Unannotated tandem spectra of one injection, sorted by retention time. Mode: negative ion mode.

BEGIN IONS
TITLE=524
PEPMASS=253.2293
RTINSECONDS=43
59.015 100
91.058 39
235.202 91
END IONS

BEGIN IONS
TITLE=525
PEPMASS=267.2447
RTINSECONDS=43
59.015 3
71.016 3
79.959 5
81.032 3
83.049 3
84.020 3
91.054 3
95.048 5
96.959 3
122.978 6
135.025 3
196.110 3
223.088 3
253.220 100
END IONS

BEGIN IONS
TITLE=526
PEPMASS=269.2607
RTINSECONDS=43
59.012 37
78.959 37
79.956 37
94.028 37
153.091 37
161.071 37
163.110 37
183.839 37
189.066 37
223.205 55
225.230 37
251.240 92
267.233 100
END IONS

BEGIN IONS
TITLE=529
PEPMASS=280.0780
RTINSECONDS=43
59.015 2
71.013 1
79.957 15
80.963 15
106.980 16
127.073 1
157.051 2
172.077 22
259.203 3
265.046 11
277.214 100
END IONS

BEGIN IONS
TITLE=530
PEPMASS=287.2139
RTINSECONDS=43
44.999 49
59.014 100
59.986 49
79.955 81
80.966 65
106.980 49
124.009 32
139.077 32
172.081 32
179.121 32
184.142 32
254.218 95
280.060 81
280.227 90
END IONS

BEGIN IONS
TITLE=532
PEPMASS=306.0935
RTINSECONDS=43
41.998 12
57.034 12
59.013 20
59.985 12
61.987 12
79.956 100
80.965 83
106.980 63
119.975 16
124.009 24
162.051 52
211.037 16
226.055 38
242.015 20
END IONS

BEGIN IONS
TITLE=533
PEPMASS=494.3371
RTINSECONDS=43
41.997 4
79.959 9
80.963 6
91.056 6
162.057 9
163.033 9
192.005 11
203.178 9
241.002 6
255.236 6
257.223 20
283.021 6
301.211 100
306.081 6
END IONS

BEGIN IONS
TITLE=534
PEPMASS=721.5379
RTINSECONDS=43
255.232 100
END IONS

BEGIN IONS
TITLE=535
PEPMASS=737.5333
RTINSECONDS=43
255.232 19
271.227 10
721.499 100
END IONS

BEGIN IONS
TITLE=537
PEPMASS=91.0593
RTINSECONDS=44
58.009 86
59.971 86
74.990 100
END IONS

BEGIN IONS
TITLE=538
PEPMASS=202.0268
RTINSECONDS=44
66.034 9
79.957 9
80.966 6
94.030 100
106.978 2
END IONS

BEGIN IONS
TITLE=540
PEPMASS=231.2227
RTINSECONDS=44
41.002 25
41.998 25
46.994 75
57.033 25
59.013 75
61.987 50
79.960 75
80.965 75
91.051 50
106.984 50
108.042 75
121.041 50
123.065 75
204.034 100
END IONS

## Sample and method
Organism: Haliotis discus hannai
Instrument: ABI Sciex 5600 TripleTOF
Study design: Juvenile Pacific abalone were acclimated at 10 °C or 30 °C for 62 days, then exposed to acute 31 °C heat stress. Hepatopancreas metabolomes were compared before and after heat exposure to study metabolic adaptation to heat.
Run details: material: hepatopancreas; method: negative ion mode, HILIC; acclimation: 30 °C for 62 days; treatment: 31 °C acute heat for 3 hours; chromatography: HILIC; Acquity UPLC BEH Amide (100 x 2.1mm, 1.7µm)
Data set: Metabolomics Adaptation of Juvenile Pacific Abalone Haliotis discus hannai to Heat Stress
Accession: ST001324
